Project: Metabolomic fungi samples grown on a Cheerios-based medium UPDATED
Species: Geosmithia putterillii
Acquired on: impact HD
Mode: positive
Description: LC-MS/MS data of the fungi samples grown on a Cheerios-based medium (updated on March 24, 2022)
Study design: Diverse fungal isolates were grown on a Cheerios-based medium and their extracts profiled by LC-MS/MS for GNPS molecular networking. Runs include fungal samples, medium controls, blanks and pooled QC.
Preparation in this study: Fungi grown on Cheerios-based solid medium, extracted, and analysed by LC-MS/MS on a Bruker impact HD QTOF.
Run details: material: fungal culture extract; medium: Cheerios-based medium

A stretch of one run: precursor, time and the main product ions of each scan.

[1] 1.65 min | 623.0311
Mass       norm. int.
623.0330   100.0
558.0206   23.5
541.0090   13.6
540.0040   83.0
479.0046   3.5
477.9915   21.5
475.9905   11.2
455.9835   19.5
415.9694   11.6
413.9769   10.8
395.9644   8.6
393.9710   7.2
373.9644   5.4
371.9636   4.1
354.9365   4.0
353.9368   3.6
351.9579   3.9
331.9557   6.8
309.9497   5.3
291.9440   4.0
289.9396   5.0
287.9435   4.1
125.9909   4.8
99.9933    3.4

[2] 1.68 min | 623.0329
Mass       norm. int.
623.0330   100.0
558.0171   32.5
541.0088   12.1
540.0070   74.0
478.9998   7.1
477.9879   28.3
476.9971   3.6
475.9986   12.9
457.9830   3.6
455.9856   19.2
415.9701   14.3
413.9750   5.5
411.9756   4.1
395.9674   8.8
393.9712   10.2
373.9572   4.1
353.9503   4.4
352.9488   3.8
351.9601   4.1
333.9473   3.6
331.9524   15.3
292.9210   4.0
291.9369   4.7
269.9331   4.1

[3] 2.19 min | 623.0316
Mass       norm. int.
623.0320   100.0
560.0325   3.0
559.0232   3.6
558.0155   25.6
541.0076   5.6
540.0071   69.4
478.9629   3.3
477.9908   23.5
475.9926   13.8
457.9778   4.0
456.9802   3.0
455.9837   7.0
415.9740   11.8
413.9792   13.7
394.9723   3.8
393.9679   18.7
336.9447   3.3
333.9477   3.1
331.9520   11.6
329.9550   3.8
311.9444   3.8
291.9392   3.7
290.9323   3.8
289.9446   3.0
287.9474   4.1
270.0031   3.5
245.9366   3.3
125.9909   3.4

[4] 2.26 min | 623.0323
Mass       norm. int.
623.0318   100.0
558.0194   17.2
541.0096   6.9
540.0046   75.4
494.0029   3.5
478.9991   4.8
478.9724   4.3
477.9883   33.8
475.9922   22.7
457.9796   5.7
455.9892   15.3
415.9741   10.4
413.9776   10.9
393.9683   16.3
309.9367   3.9
291.9361   4.4
289.9421   3.6
287.9466   3.7
245.9346   3.3
125.9901   5.1

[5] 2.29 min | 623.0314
Mass       norm. int.
623.0317   100.0
602.0216   4.5
558.0172   26.3
541.9983   3.8
541.0085   11.0
540.0075   78.0
477.9879   26.2
475.9947   11.6
457.9829   6.1
456.9867   5.5
455.9872   15.4
415.9724   13.6
414.9605   3.9
413.9723   18.8
393.9731   12.2
354.9458   3.8
352.9566   7.3
351.9597   13.1
349.9672   6.4
333.9505   3.5
331.9507   11.5
290.9214   6.6
289.9429   12.0
269.9325   4.7
267.9494   6.4
206.9728   4.2

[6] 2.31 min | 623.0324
Mass       norm. int.
623.0321   100.0
558.0198   33.4
541.0117   14.1
540.0070   83.8
479.9874   4.7
477.9936   33.1
475.9879   9.4
458.9805   3.8
455.9879   9.8
415.9695   12.1
414.9767   5.6
413.9714   5.3
393.9706   16.5
391.9699   4.0
353.9540   9.8
352.9470   4.3
351.9598   9.7
349.9548   3.7
331.9539   9.1
311.9453   3.9
290.9276   4.6
290.0062   4.3
289.9460   7.3
269.9378   8.4
125.9894   6.4

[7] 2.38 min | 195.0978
Mass       norm. int.
136.0564   4.7
135.0539   100.0
121.0996   3.4
119.0348   8.3
109.0739   4.4
108.0610   7.8
107.0584   46.3
105.0449   3.7
92.0482    15.0
80.0484    3.9
65.0391    4.5

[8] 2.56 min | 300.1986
Mass       norm. int.
250.1551   13.8
246.1533   6.2
245.1472   40.5
228.1211   5.7
227.1366   17.2
217.1254   8.6
216.1218   100.0
203.1092   5.3
202.1060   86.4
193.1376   9.4
176.0900   7.2
169.0953   7.7
162.0747   9.0
159.0641   42.0
156.1027   7.1
146.0506   5.6
145.0469   32.3
143.0929   88.1
140.1406   7.9
123.1151   31.1
115.0664   5.1
115.0371   16.8
102.0893   26.3
99.0432    11.0
95.0827    5.3
85.0621    6.2
84.0791    13.6
81.0687    13.4

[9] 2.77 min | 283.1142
Mass       norm. int.
223.0921   1.3
219.0419   1.5
202.1051   1.9
191.9637   1.6
181.0800   1.0
177.0851   1.0
163.1086   1.4
157.0109   2.4
156.0098   84.3
149.0958   1.3
145.0470   1.8
137.0947   1.6
137.0569   1.1
130.0145   15.1
120.0542   3.5
110.0589   6.0
109.1011   1.2
109.0468   1.6
108.0429   100.0
94.0636    1.8
93.0533    2.5
92.0481    61.8
80.0470    2.5
65.0352    2.5

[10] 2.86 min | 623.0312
Mass       norm. int.
623.0326   100.0
558.0209   30.5
541.0125   8.5
540.0055   65.9
494.0013   3.5
478.9901   3.4
477.9875   26.7
476.9913   3.7
475.9889   18.4
456.9883   5.2
455.9845   14.4
415.9716   5.9
413.9706   8.8
395.9602   4.3
393.9676   17.8
353.1620   3.4
351.9636   8.4
351.1765   3.4
331.9489   5.2
317.0967   3.9
309.1676   4.0
309.1331   4.5
290.9245   5.3
289.9346   6.9
269.9368   3.6
267.9413   3.6
267.1156   5.3
247.9326   5.4

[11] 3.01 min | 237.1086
Mass       norm. int.
235.0972   11.3
219.0543   6.3
218.0909   6.1
217.0864   10.6
210.0526   3.5
209.0709   8.7
193.0807   6.6
193.0474   10.8
192.0724   19.5
191.0685   100.0
190.0611   3.4
189.0912   4.8
182.0585   5.0
181.0753   20.9
176.0523   5.8
169.0703   7.1
163.0742   6.2
160.0508   3.4
155.0581   4.2
154.0634   11.0
151.0368   16.2
139.0762   5.8
135.0813   6.8
129.0674   3.4
123.0769   5.9
123.0402   3.3
117.0699   3.9
109.0277   3.9

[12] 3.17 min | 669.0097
Mass       norm. int.
622.9678   1.8
511.0333   1.7
399.2017   3.5
383.0007   3.7
376.9942   2.2
366.9841   5.9
364.9866   8.8
352.9875   5.9
351.1443   2.1
348.9979   8.3
348.0022   7.9
346.9986   54.6
346.0068   11.2
345.0016   100.0
339.1400   1.8
334.9713   1.7
325.0173   1.9
305.0102   3.3
276.9943   3.9
274.9995   8.6
274.0036   3.5
231.9667   1.7
225.9092   2.0
209.0766   1.8
171.9748   3.0
169.9767   4.7
165.0626   2.7
151.9660   3.5

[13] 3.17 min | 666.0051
Mass       norm. int.
415.1938   7.6
403.1912   12.5
395.1660   10.6
381.1899   7.3
367.1710   6.2
357.1529   6.4
351.1823   5.6
349.1996   6.6
346.9979   47.7
345.9995   11.2
345.1439   5.7
345.0003   100.0
341.1490   5.9
339.1405   12.5
335.1465   9.5
323.1451   6.9
307.0032   5.9
305.0141   7.5
283.1094   5.6
276.9850   8.0
274.9993   7.1
257.0657   5.7
223.0983   8.3
206.0844   6.5
169.9764   9.9
153.0204   8.6
151.9662   6.4
123.0394   7.3

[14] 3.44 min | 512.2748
Mass       norm. int.
512.2755   75.2
497.2561   8.2
496.2522   28.3
495.2494   58.3
452.2539   9.1
437.2360   3.4
436.2261   32.3
435.2265   100.0
311.1457   5.5
309.1318   3.9
281.1362   3.3
281.0917   3.3
269.1416   5.7
268.1276   4.6
267.1203   13.2
263.1248   4.5
251.1233   9.4
237.1105   3.4
209.0769   14.5
206.1153   6.2
197.0842   3.4
195.0995   6.9
181.0815   6.5
165.0508   3.1
158.0757   3.1
140.0689   5.8
137.0557   6.0
123.0393   4.4

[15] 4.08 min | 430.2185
Mass       norm. int.
430.2206   51.6
413.3011   6.4
272.2093   5.3
272.1403   4.5
271.2052   16.4
271.1253   9.0
260.1615   4.0
254.1974   6.7
253.1941   18.8
211.1461   4.1
182.0774   100.0
175.1115   6.2
157.0988   9.0
157.0120   4.1
151.1090   4.4
145.1022   5.2
137.0947   8.3
137.0574   10.4
133.0974   3.9
125.0188   4.3
123.1156   4.3
123.0781   5.5
121.0999   5.7
119.0822   8.7
115.0743   4.5
113.0563   5.8
109.1005   4.7
97.0634    9.6

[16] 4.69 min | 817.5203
Mass       norm. int.
817.5216   64.6
692.4324   2.8
691.4163   11.6
690.4188   32.0
662.4245   3.5
564.3666   3.5
564.3219   3.2
563.3647   20.9
563.3169   7.2
562.3619   47.9
515.2653   3.4
436.2645   6.8
435.2611   25.5
433.2821   4.8
407.2653   9.9
384.2675   6.5
383.2645   24.0
336.1928   4.7
308.1970   4.3
284.1596   3.3
257.1691   18.6
256.1645   100.0
228.1752   3.2
227.1740   13.2
225.1216   3.1
210.1465   3.4
156.0999   4.8
100.1109   45.1

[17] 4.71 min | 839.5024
Mass       norm. int.
839.5026   100.0
811.4965   0.8
515.2602   1.0
423.2360   0.5
346.2149   0.7
345.1487   0.5
295.1504   0.8
265.0993   0.5
255.1189   0.6
251.1242   0.5
223.0919   0.5
209.0798   0.7
163.0740   0.6
139.0716   0.6
137.0542   0.5
123.0396   0.8
113.0576   0.5

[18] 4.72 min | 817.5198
Mass       norm. int.
817.5193   58.1
718.4507   5.2
691.4242   15.3
690.4194   25.6
591.3480   5.6
563.3613   11.0
563.3220   7.4
562.3643   43.1
515.2647   5.5
464.2515   4.3
436.2600   7.0
435.2597   31.0
407.2646   14.1
384.2652   8.4
383.2656   23.9
336.1922   4.4
311.1472   5.5
308.1987   5.1
257.1673   19.1
256.1647   100.0
227.1727   15.6
195.0963   5.0
179.1041   4.0
156.1001   9.0
137.0569   4.1
128.1050   4.2
123.0402   6.1
100.1105   55.2

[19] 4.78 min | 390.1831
Mass       norm. int.
390.1847   23.3
362.1641   3.2
361.1628   15.9
360.1695   16.7
359.1637   49.6
358.1551   5.2
354.2045   5.8
345.1464   2.4
344.1435   2.6
333.1588   5.1
332.1591   30.4
331.1653   21.5
330.1616   100.0
324.1880   2.3
322.1818   11.6
304.1031   2.5
302.0975   4.6
301.1199   4.3
300.1129   2.7
294.1859   2.4
288.0964   2.8
286.0974   4.7
272.0876   2.7
246.0635   2.5
234.0482   2.4
232.0534   3.0
109.0997   3.2
95.0841    2.8

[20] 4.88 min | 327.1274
Mass       norm. int.
325.1541   3.0
286.0776   8.9
285.0756   45.6
272.0611   10.3
271.0590   100.0
259.0633   2.8
243.0658   13.7
217.0498   5.8
215.0704   5.1
195.0991   2.7
193.0861   5.0
187.0581   2.5
163.1139   5.2
155.1076   2.6
153.0167   2.8
151.1092   4.9
139.0760   3.7
137.0958   3.2
123.0775   8.5
123.0415   3.6
121.1003   4.9
121.0620   3.2
115.0738   3.2
109.0630   3.3
99.0435    5.9
97.0625    3.0
83.0837    2.7
81.0685    4.6

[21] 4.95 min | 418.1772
Mass       norm. int.
361.1643   6.5
340.1904   16.5
333.1544   9.7
332.1568   26.5
331.1655   23.1
330.1612   100.0
317.1525   7.1
306.1747   5.0
300.1118   9.7
291.1695   5.0
288.1068   7.3
286.0967   8.8
281.1182   5.4
258.0711   7.1
246.0705   5.7
221.1178   5.9
181.0788   9.6
169.0842   8.5
149.0953   10.1
139.0740   7.4
123.1121   4.9
123.0769   10.6
121.0984   4.9
111.0792   6.3
109.1022   8.4
101.0603   5.4
97.0640    9.2
83.0847    5.6

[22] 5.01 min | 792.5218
Mass       norm. int.
792.5234   100.0
417.2134   4.1
403.1983   4.9
397.1786   5.3
329.1540   5.8
325.1619   5.6
309.1382   4.3
295.1495   5.2
283.1155   5.3
281.0992   4.1
269.1342   5.8
255.1216   4.4
253.1019   6.8
239.1264   4.0
239.0880   4.0
237.1089   8.0
233.1124   4.2
223.0912   4.8
211.0936   4.4
209.0789   8.6
197.0785   9.5
195.1008   4.0
181.0801   4.6
153.0913   6.0
137.0568   4.8
123.0403   10.1
113.0572   6.4
111.0799   3.9

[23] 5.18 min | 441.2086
Mass       norm. int.
384.3479   1.5
366.3355   1.3
342.3254   3.1
341.3232   24.3
340.3208   100.0
301.2925   3.7
300.2883   15.8
284.2650   13.1
283.2618   73.3
184.1683   1.5
150.0544   1.1
128.1048   1.2
123.1165   4.7
123.0410   1.2
103.0928   1.1
102.0900   12.9
85.0632    3.6
84.0799    2.0
83.0850    1.2
81.0688    1.6

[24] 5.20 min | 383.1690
Mass       norm. int.
355.1918   6.0
354.1449   9.5
341.1722   2.9
340.1257   4.1
339.1233   18.4
323.1646   4.4
313.1777   5.7
312.2029   15.4
312.1711   10.6
311.2003   100.0
297.1812   5.2
296.1754   8.8
282.1602   5.6
279.1011   2.8
269.1511   3.7
267.1728   3.6
267.1363   8.4
257.1541   3.5
255.1351   3.5
253.1223   7.5
239.1412   2.8
225.1260   3.1
213.1245   2.7
211.1473   2.7
199.1105   3.2
150.0529   9.7
121.0998   2.8
119.0842   3.4

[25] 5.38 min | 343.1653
Mass       norm. int.
267.1007   2.5
255.1236   2.5
233.1158   2.9
211.0898   2.5
209.0776   9.4
193.0827   2.5
183.0626   4.1
181.0803   3.3
169.0459   3.2
163.0718   2.9
153.0491   3.4
151.0549   6.8
150.0537   100.0
139.0703   4.0
135.0788   2.8
132.0443   10.1
123.1175   2.9
123.0790   3.9
122.0726   2.6
121.0619   2.7
113.0576   3.1
111.0803   4.6
109.0627   5.1
107.0692   2.7
106.0640   87.7
101.0580   2.5
97.0628    7.1
91.0518    3.3

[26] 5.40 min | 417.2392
Mass       norm. int.
415.3047   4.1
361.2310   3.5
227.1285   3.3
212.0825   3.2
209.0754   7.0
206.1147   12.1
193.0854   4.2
151.1460   5.5
151.0570   5.0
150.0535   100.0
149.1286   3.5
139.0756   6.1
137.0936   4.1
137.0532   4.3
133.0972   3.9
132.0431   10.7
127.0747   4.3
125.0617   3.6
123.0771   6.3
119.0837   3.5
111.0416   6.0
106.0648   17.4
97.0632    5.8
83.0847    3.6

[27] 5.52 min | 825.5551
Mass       norm. int.
825.5535   100.0
737.5040   12.9
441.2868   5.7
423.1929   6.0
411.1949   5.8
399.2034   6.6
351.1720   6.6
335.2183   7.2
323.1507   6.0
311.1531   7.0
309.1361   7.1
295.1507   6.3
281.1338   9.4
267.1184   6.0
255.1222   8.0
253.1046   7.1
251.1593   7.0
239.0892   7.2
237.1070   12.0
198.0813   5.4
197.0802   5.3
181.0819   7.3
139.0723   9.6
137.0554   13.8
123.0789   9.0
123.0398   19.1
121.0597   6.5
101.0587   6.6

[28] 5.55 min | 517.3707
Mass       norm. int.
517.3704   100.0
341.1036   6.6
323.1800   2.2
313.1084   6.1
311.1410   2.2
255.1171   3.7
253.1387   4.3
253.0668   2.5
252.1296   2.4
251.1160   2.2
249.1120   2.3
237.1111   5.0
235.1313   6.0
223.0955   2.7
209.0746   3.3
195.0974   2.6
193.0791   2.7
181.0831   4.1
177.0885   3.6
166.0904   2.1
163.0755   2.1
139.0749   3.3
137.0930   2.2
137.0551   2.6
125.0590   2.4
123.0398   5.1
109.0614   3.2
83.0489    2.1

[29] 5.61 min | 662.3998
Mass       norm. int.
662.3997   100.0
660.4139   5.6
549.3233   7.3
419.3098   6.2
361.2331   7.3
341.1542   7.2
313.1658   6.6
297.1307   7.8
293.1329   7.3
255.1201   14.3
253.1369   7.0
235.1299   6.4
221.1130   6.0
211.0917   12.4
209.1160   6.1
209.0775   8.6
197.0791   16.5
183.0591   6.6
181.0842   5.8
179.1046   6.8
179.0647   9.6
177.0836   6.6
151.0712   7.9
137.0544   9.9
124.0488   6.2
123.0816   8.4
123.0416   25.7
95.0823    5.8

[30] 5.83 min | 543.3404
Mass       norm. int.
543.3404   66.1
541.3264   2.4
487.2800   6.5
409.2412   3.5
408.2414   25.9
407.2399   100.0
351.1776   1.6
309.1630   1.7
295.1487   1.5
283.1096   1.7
281.1324   1.7
267.1168   2.1
251.1225   1.9
237.1096   3.0
232.1278   1.4
223.0942   2.0
209.0771   3.7
197.0783   2.5
195.0978   2.1
181.0836   3.6
165.0514   1.4
151.0691   2.5
139.0734   1.5
138.0647   1.5
137.0553   2.8
123.0777   2.2
123.0400   3.0
111.0794   1.4

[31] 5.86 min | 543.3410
Mass       norm. int.
543.3405   100.0
541.3113   3.5
540.3787   4.6
487.2769   10.9
476.3043   5.1
470.3272   3.3
408.2454   14.1
407.2401   67.2
397.2550   3.9
396.2569   16.7
395.2514   7.9
368.2574   3.9
340.1920   3.3
323.1871   7.7
322.1837   31.7
321.1804   22.8
293.1828   3.5
279.1527   4.4
279.1219   4.3
267.1212   4.9
265.1196   3.8
251.1232   3.2
195.0975   6.7
193.0832   4.6
181.0820   5.2
139.0725   5.0
137.0565   5.3
123.0395   6.0

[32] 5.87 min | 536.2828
Mass       norm. int.
533.3528   4.4
469.3288   12.1
396.2553   6.0
395.2551   49.6
367.2582   8.4
339.1946   12.0
322.1815   13.3
321.1803   100.0
318.1529   4.3
317.1460   16.6
307.1507   8.2
293.1839   9.9
293.1342   5.7
279.1185   3.6
277.1409   3.6
269.1337   3.7
265.1176   11.6
245.1637   3.8
237.1110   4.3
223.0936   5.8
219.1131   4.7
209.0791   5.0
193.0815   3.3
179.1001   3.1
137.0571   6.1
123.0804   5.4
123.0409   4.5
95.0827    4.7

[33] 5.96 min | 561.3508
Mass       norm. int.
561.3524   100.0
559.4000   12.5
559.3417   11.0
505.2826   6.4
501.3642   7.6
390.2491   7.3
389.2395   7.8
381.1714   6.7
353.1779   10.5
313.1559   6.7
311.1454   7.5
308.1263   8.4
281.1328   6.8
269.1331   8.2
267.1197   8.3
263.1313   6.2
255.1158   8.7
249.1090   6.9
223.0953   7.2
207.0642   6.6
197.0757   17.7
181.0824   15.7
164.0787   6.6
137.0564   13.0
123.0779   9.4
123.0398   15.7
113.0598   8.8
101.0594   8.4

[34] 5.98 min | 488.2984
Mass       norm. int.
488.2992   100.0
434.2487   1.6
433.2374   2.7
432.2366   9.2
431.3455   0.8
264.1182   1.1
255.1216   0.6
227.0690   0.7
223.0932   0.5
209.0804   1.8
197.0783   1.2
165.0501   0.6
137.0561   0.5
123.0787   1.3
123.0388   1.8
109.0630   0.7

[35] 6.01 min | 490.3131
Mass       norm. int.
490.3137   100.0
488.3685   4.0
488.2984   23.2
487.3600   3.8
435.2577   2.6
434.2489   6.6
433.2408   1.2
432.2359   2.4
431.3223   1.2
305.1653   1.2
291.1628   1.1
283.1121   0.9
278.1553   1.1
277.1795   1.3
277.1398   1.5
255.1211   1.5
241.0882   1.0
209.0759   1.7
197.0787   1.4
193.0833   1.2
169.0845   1.3
165.0514   0.9
147.0775   1.0
137.0951   1.4
137.0546   1.2
127.0757   0.9
123.0795   1.3
123.0397   1.6

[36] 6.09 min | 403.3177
Mass       norm. int.
403.3181   100.0
401.3081   14.1
400.3035   4.4
347.1504   6.1
329.1499   4.8
311.1536   4.1
271.1563   6.6
255.1197   11.3
211.0883   4.5
197.1099   5.6
197.0767   18.8
191.0650   4.3
181.0843   4.1
171.1385   6.3
169.0855   7.6
163.0717   6.1
153.0874   4.2
139.0736   5.5
137.0559   8.4
127.0763   4.3
125.0619   5.3
123.0399   16.3
121.0993   8.1
121.0608   5.1
119.0813   4.1
109.0621   7.1
97.0636    8.0
95.0842    4.5

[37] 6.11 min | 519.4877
Mass       norm. int.
519.4893   100.0
517.4738   10.9
517.3799   37.1
517.2975   4.1
517.2662   5.0
448.4072   4.9
447.4011   32.3
446.4000   73.0
444.3857   6.0
418.4012   8.6
381.3557   6.5
380.3509   12.1
378.3324   4.7
293.1409   3.9
277.1074   4.7
255.1153   6.9
235.1252   4.3
221.1140   4.1
183.0613   5.2
181.0835   4.8
177.0896   4.2
137.0561   8.0
124.1193   10.6
123.1154   66.3
123.0792   6.1
123.0402   13.1
121.0609   5.0
113.0585   4.1

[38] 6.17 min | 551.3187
Mass       norm. int.
551.3191   100.0
549.3395   8.4
496.2571   4.5
495.2586   17.7
439.1926   4.2
393.1953   4.9
349.1659   4.1
323.1458   5.0
295.1123   7.2
293.1361   5.1
279.1487   4.5
279.1198   6.4
251.1232   6.2
251.0905   4.4
249.1080   4.3
237.1104   5.7
221.1110   5.9
221.0755   4.9
209.0781   7.4
197.0786   4.6
195.0983   4.7
193.0835   10.4
191.0685   4.2
181.0827   6.7
180.0709   5.6
137.0553   7.9
123.0778   9.4
123.0407   9.3

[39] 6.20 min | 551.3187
Mass       norm. int.
551.3188   100.0
549.3389   4.4
496.2591   3.8
495.2558   14.1
323.1482   1.8
309.1682   1.4
307.1539   3.1
295.1496   2.3
295.1180   1.6
279.1137   2.0
267.1177   2.7
265.1010   1.5
253.0964   1.5
251.1237   1.6
237.1051   1.8
235.1298   1.6
235.0889   1.5
223.0922   2.2
221.0763   1.3
209.0777   3.4
195.0972   1.9
193.0819   2.2
181.0865   1.5
179.1019   1.7
179.0677   2.7
155.0645   1.4
123.0397   4.0
109.0986   2.0

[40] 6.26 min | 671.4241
Mass       norm. int.
671.4247   100.0
669.4645   0.9
669.4084   1.8
616.3655   2.4
615.3615   4.0
535.3241   1.3
409.2466   2.4
408.2435   12.4
407.2398   48.8
385.1830   0.9
362.2199   1.3
361.2163   10.4
360.2142   51.1
329.1578   1.1
295.1547   0.8
279.1551   1.0
266.1465   1.3
255.1165   0.9
253.1040   1.0
237.1079   1.8
223.0940   0.8
209.0765   1.4
197.0774   1.2
195.0974   0.9
181.0819   1.0
179.0661   1.2
151.0713   2.2
123.0404   2.1

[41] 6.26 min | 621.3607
Mass       norm. int.
621.3611   100.0
619.4437   1.6
619.3580   1.3
618.3630   2.7
566.3020   0.9
565.3007   3.7
558.0119   0.6
547.2870   0.6
544.2919   0.9
540.0049   1.2
522.3144   1.3
521.3082   5.9
520.2927   1.0
519.2908   3.4
491.2293   0.6
307.1501   0.6
281.1324   0.6
271.1123   0.7
255.1195   0.7
237.1098   0.6
209.0788   0.9
197.0760   0.8
193.0815   0.8
181.0815   0.9
165.0495   0.8
137.0570   0.6
123.0788   0.6
123.0411   1.3

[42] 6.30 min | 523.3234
Mass       norm. int.
523.3231   100.0
521.3074   94.8
468.2664   1.5
467.2606   3.7
466.2486   3.4
465.2478   14.2
391.1709   1.2
307.1500   1.1
295.1495   1.0
265.1060   1.0
263.1230   1.5
255.1107   1.0
237.1101   1.0
209.0764   1.5
181.0822   1.0
165.0872   1.2
151.0735   1.1
123.0769   1.0
123.0390   1.8

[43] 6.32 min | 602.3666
Mass       norm. int.
602.3667   100.0
549.3203   1.1
548.3174   4.0
547.3074   2.9
546.3031   11.3
529.3004   0.6
528.2944   1.5
502.3133   1.1
490.2442   1.1
474.2465   0.7
472.2311   1.5
428.2401   1.8
353.1773   1.2
329.1570   0.7
279.1546   0.7
279.0993   0.8
251.1054   1.1
237.1067   0.6
197.0773   0.6
137.0556   0.6
123.0400   1.0

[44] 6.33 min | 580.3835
Mass       norm. int.
376.1754   5.9
323.1432   7.7
322.1281   9.9
320.1161   7.9
304.1145   7.8
302.1014   15.0
279.1176   6.7
277.1261   6.2
276.1218   51.0
274.1036   17.3
258.1122   8.4
251.1209   8.5
248.1293   8.1
237.1086   10.9
232.1310   15.1
231.1187   17.0
230.1163   100.0
228.0998   10.0
209.0785   8.6
207.0980   8.0
204.1368   8.4
202.1202   8.2
200.1070   6.0
183.0605   6.2
179.0659   7.6
179.0340   14.0
137.0560   7.9
123.0388   8.2

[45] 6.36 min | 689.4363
Mass       norm. int.
689.4344   100.0
687.5171   9.2
686.4434   13.9
436.2090   7.6
403.1942   7.8
385.1772   12.8
383.1696   7.7
381.1704   14.7
369.1908   9.3
353.1715   24.7
351.1618   8.2
329.1549   19.8
325.1777   10.5
307.0962   14.8
295.1482   7.6
269.1351   10.4
255.1170   8.8
253.1026   13.2
251.1099   12.6
237.1069   10.8
223.0981   9.8
211.0937   13.1
209.0762   10.8
195.0971   24.6
179.0639   8.4
172.0756   7.9
137.0549   12.6
123.0391   26.8

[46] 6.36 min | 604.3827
Mass       norm. int.
604.3824   100.0
602.3682   39.0
549.3248   4.1
548.3174   13.3
546.3079   5.7
353.1735   11.3
341.1556   4.5
329.1571   9.4
327.1425   3.5
313.1599   5.8
295.1518   4.1
279.1573   3.4
279.1063   5.8
267.1193   5.8
255.1215   7.0
251.1020   7.8
237.1024   5.7
223.0905   3.9
209.0769   3.9
197.0770   5.9
195.0984   3.6
193.0830   3.3
181.0829   7.5
179.1019   4.0
151.0737   3.6
139.0737   4.0
137.0559   5.5
123.0402   10.6

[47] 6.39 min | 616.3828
Mass       norm. int.
616.3824   100.0
563.3377   1.3
562.3350   4.3
561.3229   2.6
560.3224   9.0
504.2620   0.8
486.2467   1.2
345.1689   0.7
336.1448   0.7
255.1205   0.6
209.0769   0.6
195.0965   0.6
181.0819   1.1
137.0572   0.7
123.0407   0.8

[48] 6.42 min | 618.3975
Mass       norm. int.
618.3973   100.0
616.3823   81.5
615.4547   2.3
563.3387   3.5
562.3345   6.5
561.3192   2.6
560.3207   7.8
540.0040   3.0
486.2461   2.0
370.1744   2.0
369.1695   6.6
329.1578   3.3
313.1606   3.2
311.1475   2.3
295.1517   2.1
295.0968   6.7
267.1021   3.0
255.1189   2.3
223.0913   2.3
209.0782   2.1
197.0779   2.8
195.0986   2.7
193.0789   2.2
183.0630   4.2
181.0826   3.8
137.0565   2.5
123.0410   5.8
105.0329   5.0

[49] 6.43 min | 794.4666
Mass       norm. int.
696.4036   5.0
695.3984   8.5
565.3313   5.7
551.3206   8.3
536.3256   8.8
535.3279   20.5
423.2339   29.4
421.2568   4.9
409.2473   6.1
408.2440   23.9
407.2411   100.0
399.2014   4.7
381.1878   4.7
309.1669   9.4
295.1513   13.5
293.1707   6.9
280.1620   13.5
279.1545   16.1
266.1478   20.9
255.1201   6.3
209.0761   7.5
197.0776   5.3
195.0966   6.2
166.0944   5.8
151.0730   7.5
137.0553   9.3
123.0801   5.3
123.0395   11.9

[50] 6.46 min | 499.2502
Mass       norm. int.
497.2751   40.0
369.1917   16.6
367.1727   16.7
311.1498   16.2
309.1609   17.2
295.1512   32.5
281.1346   17.6
267.1194   15.2
255.1206   23.2
251.1244   20.7
239.1283   17.0
239.0896   26.0
237.1091   49.9
223.1001   20.5
221.1155   17.2
209.0765   38.0
197.0766   32.4
195.0985   34.9
193.0825   17.0
181.0842   51.1
179.0671   30.6
177.0862   18.8
165.0496   25.2
137.0555   24.9
125.0213   17.6
123.0792   22.5
123.0404   100.0
121.0606   15.5

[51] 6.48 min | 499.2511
Mass       norm. int.
499.2572   28.2
497.2756   37.0
309.1652   31.4
295.1471   38.8
295.1205   29.7
283.1174   27.6
267.1192   37.6
255.1209   27.4
253.1352   34.3
253.1016   58.6
251.1237   53.3
249.1073   26.9
239.0925   32.6
237.1105   100.0
235.1278   33.6
223.0926   41.5
221.1134   41.0
209.0779   27.9
197.0766   64.0
195.0975   59.7
193.0815   43.0
181.0823   76.1
179.1067   64.2
137.0562   70.1
123.0792   25.9
123.0403   99.2
121.0617   51.3
113.0583   31.1
